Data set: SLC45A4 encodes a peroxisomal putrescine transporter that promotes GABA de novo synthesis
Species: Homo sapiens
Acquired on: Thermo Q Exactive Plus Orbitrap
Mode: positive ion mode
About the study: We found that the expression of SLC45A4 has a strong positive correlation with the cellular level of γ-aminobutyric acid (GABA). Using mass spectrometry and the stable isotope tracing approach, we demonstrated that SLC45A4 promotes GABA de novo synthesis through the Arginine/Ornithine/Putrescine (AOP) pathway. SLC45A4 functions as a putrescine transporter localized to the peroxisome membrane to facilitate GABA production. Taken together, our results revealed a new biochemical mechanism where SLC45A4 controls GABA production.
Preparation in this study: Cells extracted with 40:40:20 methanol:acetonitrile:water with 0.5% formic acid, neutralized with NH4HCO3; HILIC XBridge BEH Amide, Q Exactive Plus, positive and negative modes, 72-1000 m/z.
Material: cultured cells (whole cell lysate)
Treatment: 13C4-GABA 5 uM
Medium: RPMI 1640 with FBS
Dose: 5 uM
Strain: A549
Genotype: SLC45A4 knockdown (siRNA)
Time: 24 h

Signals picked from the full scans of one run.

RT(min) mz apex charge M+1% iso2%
7.82 373.175 4.0e4 - - -
7.82 695.282 3.9e4 - - -
7.82 278.131 3.3e4 - - -
7.82 232.079 3.2e4 - - -
7.82 95.061 3.1e4 - - -
7.82 132.084 3.1e4 - - -
7.82 316.227 3.1e4 - - -
7.83 134.066 2.7e5 - - -
7.83 542.201 2.3e5 1 20 -
7.83 185.032 2.2e5 - - -
7.83 328.171 2.0e5 - - -
7.83 101.071 2.0e5 - - -
7.83 294.154 1.6e5 - - -
7.83 322.152 1.0e5 - - -
7.83 366.118 1.0e5 - - -
7.83 478.323 9.6e4 - - -
7.83 548.218 8.4e4 - - -
7.83 545.209 5.7e4 - - -
7.83 531.207 5.5e4 - - -
7.83 344.157 5.0e4 - - -
7.83 530.200 5.0e4 - - -
7.83 235.154 4.7e4 - - -
7.83 538.688 4.7e4 - - -
7.83 193.136 4.0e4 - - -
7.83 617.734 3.7e4 - - -
7.83 503.234 3.7e4 - - -
7.83 109.100 3.6e4 - - -
7.83 446.674 3.0e4 - - -
7.83 140.107 3.0e4 - - -
7.83 373.142 2.3e5 - - -
7.83 520.220 2.2e5 - - -
7.83 497.231 1.3e5 - - -
7.83 329.165 1.3e5 - - -
7.83 214.039 1.2e5 - - -
7.83 174.071 1.2e5 - - -
7.83 168.656 7.2e4 - - -
7.83 491.211 7.2e4 - - -
7.83 464.285 5.5e4 - - -
7.83 454.662 5.0e4 - - -
7.83 457.168 4.4e4 - - -
7.83 265.149 4.2e4 - - -
7.83 109.081 4.1e4 - - -
7.83 235.086 4.1e4 - - -
7.83 134.075 3.8e4 - - -
7.83 527.191 3.6e4 - - -
7.83 197.149 3.2e4 - - -
7.83 496.224 3.0e4 - - -
7.83 296.206 3.0e4 - - -
7.84 541.194 1.3e5 2 56 -
7.84 157.067 9.4e4 - - -
7.84 533.711 6.9e4 2 99 -
7.84 717.276 6.5e4 - - -
7.84 526.221 5.2e4 - - -
7.84 716.269 4.6e4 - - -
7.84 457.671 4.2e4 - - -
7.84 196.619 4.1e4 - - -
7.84 451.084 3.3e4 - - -
7.84 155.154 3.3e4 - - -
7.84 327.165 3.2e4 - - -
7.84 498.237 2.6e5 1 16 -
7.84 464.307 7.5e4 - - -
7.84 530.703 6.8e4 - - -
7.84 128.071 5.5e4 - - -
7.84 504.241 5.5e4 - - -
7.84 360.099 4.4e4 - - -
7.84 468.298 4.3e4 - - -
7.84 538.185 4.3e4 - - -
7.84 618.237 4.2e4 - - -
7.84 286.248 3.8e4 - - -
7.85 350.153 1.4e5 - - -
7.85 482.259 8.3e4 - - -
7.85 73.048 8.3e4 - - -
7.85 539.191 4.5e4 - - -
7.85 122.101 3.9e4 - - -
7.85 157.109 3.8e4 - - -
7.85 701.298 3.6e4 - - -
7.85 196.118 3.2e4 - - -
7.85 115.117 3.2e4 - - -
7.85 179.128 3.2e4 - - -
7.85 106.093 2.8e5 - - -
7.85 213.204 9.9e4 - - -
7.85 535.176 7.9e4 - - -
7.85 80.050 5.9e4 - - -
7.85 151.048 5.3e4 - - -
7.85 164.079 5.2e4 - - -
7.85 295.112 4.9e4 - - -
7.85 325.143 4.3e4 - - -
7.85 174.080 4.1e4 - - -
7.85 224.128 4.0e4 - - -
7.85 110.088 3.8e4 - - -
7.85 299.125 3.8e4 - - -
7.85 521.222 3.5e4 - - -
7.85 237.169 3.2e4 - - -
7.86 178.088 1.4e5 - - -
7.86 87.054 1.0e5 - - -
7.86 232.069 4.8e4 - - -
7.86 208.169 4.3e4 - - -
7.86 118.065 3.7e4 - - -
7.87 544.706 6.0e4 - - -
7.87 350.141 4.5e4 - - -
